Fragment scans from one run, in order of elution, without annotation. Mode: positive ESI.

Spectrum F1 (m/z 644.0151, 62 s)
199.1260 53
262.1637 60
262.9797 100
297.1757 89
353.2080 51
397.9706 67
480.7184 56
520.4012 53
549.7116 53
602.0491 53

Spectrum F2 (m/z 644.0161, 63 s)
168.0114 19
194.1029 17
224.1337 18
311.1603 19
333.0657 17
465.5087 20
494.5978 22
562.0295 27
602.0261 32
644.0102 100

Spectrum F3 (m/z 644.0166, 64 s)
167.0708 28
271.0940 28
278.1984 27
311.0366 24
338.9782 26
435.9825 26
490.5939 35
502.0114 28
602.0287 73
644.0081 100

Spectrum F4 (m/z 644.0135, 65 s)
242.0766 24
305.2071 25
351.9751 27
510.2574 24
538.0084 24
582.0221 26
602.0277 100
622.0166 29
641.5079 25
644.0157 48

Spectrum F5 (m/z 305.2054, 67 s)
169.0812 20
208.1195 25
219.1044 17
222.1260 24
236.1478 21
262.1626 18
276.1742 28
278.1985 23
289.1706 26
305.2030 100

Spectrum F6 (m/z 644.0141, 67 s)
278.2003 31
360.1301 21
372.9808 22
516.5113 21
602.0235 100
603.0288 23
617.9778 22
622.0356 32
641.0092 38
644.0117 38

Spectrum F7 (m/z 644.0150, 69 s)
163.0092 30
273.1339 32
290.9234 32
305.2071 41
351.1505 33
461.1180 35
602.0341 100
603.0153 34
641.0074 33
644.0115 83

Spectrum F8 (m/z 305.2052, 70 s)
180.0854 52
194.1058 42
195.1088 34
236.1459 51
245.1210 38
250.1629 49
259.1483 33
278.1981 88
289.1797 44
305.2020 100

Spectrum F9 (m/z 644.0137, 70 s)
227.9384 30
274.1567 32
280.3018 44
305.2071 46
562.0203 34
602.0204 79
619.9534 31
640.0717 29
641.0021 33
644.0225 100

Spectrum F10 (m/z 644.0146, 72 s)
249.0979 27
262.8867 31
291.1953 32
297.1647 35
305.2071 24
347.6711 29
602.0221 100
603.0139 31
641.4917 35
644.0134 69

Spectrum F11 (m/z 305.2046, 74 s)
154.0771 14
168.0877 18
194.1011 16
206.1084 15
221.1269 16
232.1085 16
250.1629 26
262.1630 18
289.1761 25
305.2073 100

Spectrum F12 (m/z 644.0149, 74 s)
279.1877 30
300.9015 24
337.9462 22
339.1660 19
521.8709 24
582.0010 24
599.9355 21
602.0294 100
639.9708 26
644.0064 46

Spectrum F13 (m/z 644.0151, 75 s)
217.0805 32
279.9711 47
282.0441 31
301.0784 26
394.0382 30
481.9911 31
532.8939 33
558.0377 28
602.0305 100
644.0228 95

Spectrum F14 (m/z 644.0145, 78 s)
280.9853 24
291.1626 25
303.1836 21
334.9413 22
341.1882 26
369.2722 22
543.0067 27
602.0208 58
603.0424 38
644.0211 100

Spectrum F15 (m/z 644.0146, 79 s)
290.9777 35
297.9564 28
313.1537 29
473.2841 35
548.2330 34
602.0336 100
603.0343 29
613.5172 35
622.0457 29
644.0182 68

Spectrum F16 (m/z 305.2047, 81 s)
169.0790 24
180.0854 22
207.1063 23
210.1349 21
219.1114 27
222.1323 24
234.1319 21
262.1613 38
278.1984 30
305.2045 100

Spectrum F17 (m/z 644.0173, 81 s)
183.1004 42
289.9782 38
295.9681 38
297.1647 35
305.1959 36
349.0036 42
396.9793 40
511.9146 45
622.0345 49
644.0195 100

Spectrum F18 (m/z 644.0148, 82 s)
204.0766 28
269.9826 40
288.9371 38
290.1411 33
304.1945 41
333.7757 25
341.1529 26
342.1544 26
602.0333 100
644.0071 62

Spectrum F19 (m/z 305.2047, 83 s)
169.0806 41
182.0999 54
194.0991 49
222.1247 62
233.1189 42
237.1530 33
247.1357 36
250.1594 52
262.1578 93
305.2049 100

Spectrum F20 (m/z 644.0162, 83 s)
194.1029 17
278.1974 17
324.1797 20
330.9982 20
338.1806 15
539.0330 17
582.0170 25
602.0153 88
622.0142 24
644.0204 100

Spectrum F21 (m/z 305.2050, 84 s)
181.0870 29
194.0974 22
207.1080 36
249.1594 21
250.1680 31
262.1565 35
263.1697 21
288.1734 20
289.1695 29
305.2078 100

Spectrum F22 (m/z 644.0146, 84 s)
184.1196 35
222.1247 18
351.9512 18
366.2649 28
490.5657 20
518.0049 31
602.0184 100
603.0220 27
617.9620 18
644.0240 31

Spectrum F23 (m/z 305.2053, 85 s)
169.0796 76
208.1143 19
217.0961 19
223.1209 20
235.1450 23
258.1308 21
262.1577 21
276.1798 20
289.1892 22
305.2067 100

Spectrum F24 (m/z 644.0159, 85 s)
274.9277 29
312.1505 25
327.8974 26
339.1660 56
346.2226 22
398.9504 25
565.1376 26
602.0332 100
620.0078 26
644.0131 80

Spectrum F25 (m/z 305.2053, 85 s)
167.0873 22
169.0820 24
180.0769 30
208.1204 22
218.1017 28
232.1192 22
250.1618 27
276.1877 26
288.1761 26
305.2065 100

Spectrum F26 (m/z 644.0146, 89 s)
183.0141 18
235.1351 18
359.1268 22
365.9966 27
468.8291 27
519.9556 20
582.0161 24
602.0310 50
603.0139 22
644.0095 100

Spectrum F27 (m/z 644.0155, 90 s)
238.9725 45
262.1740 28
306.1990 32
312.1618 25
359.1268 24
371.9105 28
602.0228 100
603.0309 32
622.0326 32
644.0155 75

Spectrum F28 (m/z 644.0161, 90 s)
180.0854 38
184.1196 39
196.0884 36
278.1821 39
300.9899 34
352.8607 51
602.0305 100
603.0269 66
641.0027 42
644.0093 58

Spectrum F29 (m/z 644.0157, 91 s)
229.9348 31
290.9777 31
292.9928 34
359.1268 31
395.9893 30
454.0139 29
547.9792 33
602.0322 100
622.0571 34
644.0214 46

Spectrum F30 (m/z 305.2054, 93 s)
169.0831 32
219.1109 25
220.1184 23
246.1358 28
250.1709 42
251.1641 27
262.1638 29
273.1549 24
289.1719 52
305.2038 100

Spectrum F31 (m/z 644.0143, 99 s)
226.0081 33
247.9434 32
297.1647 30
322.0828 34
337.1732 29
477.0636 41
502.8687 57
555.8864 33
602.0263 100
644.0150 100

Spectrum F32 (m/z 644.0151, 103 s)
270.9051 32
328.9949 46
339.1543 37
378.9258 33
464.5052 43
602.0311 61
604.0802 35
622.0333 40
640.9894 40
644.0080 100

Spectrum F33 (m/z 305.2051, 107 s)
194.1022 48
196.1241 26
207.1018 48
236.1468 29
250.1621 42
262.1634 28
278.1903 33
289.1885 29
290.1780 43
305.2024 100

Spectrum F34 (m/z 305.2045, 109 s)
193.0830 31
194.1007 33
196.1110 21
233.1256 30
247.1400 21
250.1599 24
260.1370 23
262.1656 38
289.1705 47
305.2068 100

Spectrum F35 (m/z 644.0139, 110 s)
204.9700 17
289.1755 16
330.0942 16
394.1268 18
540.0480 20
561.6878 17
562.0108 18
602.0272 21
639.9588 16
644.0095 100

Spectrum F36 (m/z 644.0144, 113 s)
271.9447 38
331.0214 39
337.1147 34
338.1689 33
458.0842 38
519.0061 35
540.0958 38
545.7879 31
602.0211 71
644.0223 100

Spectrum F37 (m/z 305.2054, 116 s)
168.0735 15
182.0989 27
194.1012 25
207.1068 16
220.1152 18
236.1528 15
250.1663 22
262.1666 26
287.1628 14
305.2057 100

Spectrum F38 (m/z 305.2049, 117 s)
169.0845 33
170.0953 23
171.0990 24
194.1029 23
221.1164 24
248.1502 20
274.1567 29
278.1956 25
289.1732 100
305.2054 74

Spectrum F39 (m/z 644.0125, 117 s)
288.0493 20
297.1757 30
305.2070 53
309.9919 29
361.0743 25
506.2192 22
602.0348 41
603.0352 33
620.9923 24
644.0167 100

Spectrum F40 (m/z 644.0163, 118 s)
266.0172 74
295.8914 74
305.2070 58
338.0751 53
404.0082 74
415.9599 67
501.9542 56
543.0363 77
602.0297 91
622.0411 100

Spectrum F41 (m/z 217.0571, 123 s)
140.0543 5
167.0668 6
181.0830 13
182.0911 13
202.0347 100
203.0348 10
204.0339 21
205.0350 5
217.0567 82

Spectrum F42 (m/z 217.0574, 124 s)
167.0669 6
168.0681 4
181.0818 7
182.0892 10
183.0918 4
202.0340 100
203.0377 12
204.0303 20
217.0571 80

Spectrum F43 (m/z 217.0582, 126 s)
167.0647 10
181.0801 11
182.0870 9
202.0345 100
203.0366 9
204.0318 21
217.0572 95

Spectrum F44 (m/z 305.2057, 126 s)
169.0889 33
196.1085 49
234.1227 31
245.1181 33
247.1310 43
248.1412 30
250.1554 49
262.1668 30
289.1816 39
305.2021 100

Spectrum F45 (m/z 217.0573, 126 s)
182.0897 10
202.0337 100
203.0395 12
204.0307 18
217.0561 92

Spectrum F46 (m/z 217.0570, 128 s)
141.0639 5
167.0625 5
175.0233 5
181.0823 7
182.0926 7
202.0346 100
203.0373 14
204.0319 22
205.0338 11
217.0564 78

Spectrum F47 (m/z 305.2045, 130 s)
167.0756 20
169.0799 31
206.1013 32
207.1040 47
209.1160 22
232.1073 39
250.1658 22
263.1714 30
288.1758 27
305.2050 100

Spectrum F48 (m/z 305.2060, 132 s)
210.1343 18
218.0983 23
220.1169 22
223.1306 22
232.1218 18
234.1352 21
248.1442 21
250.1653 43
288.1810 23
305.2065 100

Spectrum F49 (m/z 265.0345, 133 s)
215.0403 4
229.0574 4
234.9862 8
236.9846 5
249.0040 8
250.0112 100
251.0113 16
252.0081 59
253.0095 4
265.0343 84

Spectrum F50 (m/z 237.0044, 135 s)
166.0578 3
167.0658 3
175.0220 2
202.0354 44
203.0366 5
204.0303 9
237.0034 100

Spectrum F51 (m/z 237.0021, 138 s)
166.0533 11
167.0675 5
175.0216 4
182.9796 4
202.0351 73
203.0357 5
204.0313 10
237.0020 100

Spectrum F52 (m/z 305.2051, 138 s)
181.0899 22
194.0946 26
196.1120 20
249.0028 23
262.1595 25
264.0239 29
264.1801 23
276.1771 26
288.1717 20
305.2039 100

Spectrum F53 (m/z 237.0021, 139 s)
166.0612 5
167.0625 7
174.0212 3
177.0191 3
182.9883 4
192.0127 3
202.0348 51
203.0361 10
204.0304 20
237.0011 100

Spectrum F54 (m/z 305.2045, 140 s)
168.0811 31
182.0992 39
194.1005 44
206.0950 35
222.1313 31
250.1643 29
262.1497 32
278.1947 34
288.1839 40
289.1741 100

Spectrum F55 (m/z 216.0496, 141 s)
140.0588 13
146.0585 9
160.0684 7
173.0658 100
181.0790 12
190.0453 22
191.0490 8
192.0569 16
198.0480 11
216.0513 24

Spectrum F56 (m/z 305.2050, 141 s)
169.0789 24
194.1037 22
206.0924 22
207.1010 21
220.1152 29
238.1553 25
262.1630 20
278.1897 21
289.1800 28
305.2039 100

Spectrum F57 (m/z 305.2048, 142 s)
169.0904 19
206.1031 19
219.1139 19
237.1551 22
263.1658 23
264.0239 25
276.1763 21
288.1791 33
293.9976 24
305.2067 100

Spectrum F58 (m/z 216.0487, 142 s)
110.1211 45
167.0378 47
173.0680 57
173.9035 22
184.0417 39
190.0393 27
191.0512 53
196.8568 13
202.0371 100
216.0486 40

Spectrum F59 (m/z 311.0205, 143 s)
248.9999 35
251.0022 30
264.0262 70
265.0050 23
266.0169 17
267.0015 35
268.0033 25
293.9992 18
309.0240 94
311.0209 100

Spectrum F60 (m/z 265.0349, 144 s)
179.0689 4
188.0305 8
215.0456 12
229.0521 7
230.0660 6
250.0113 100
251.0085 11
252.0067 49
253.0059 6
265.0335 84

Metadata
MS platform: microQTOF
Material: Bauerine B
Run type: standard
Method: microQTOF
Study: Freshwater Cyanobacteria Standards University of Hawaii at Manoa
Repository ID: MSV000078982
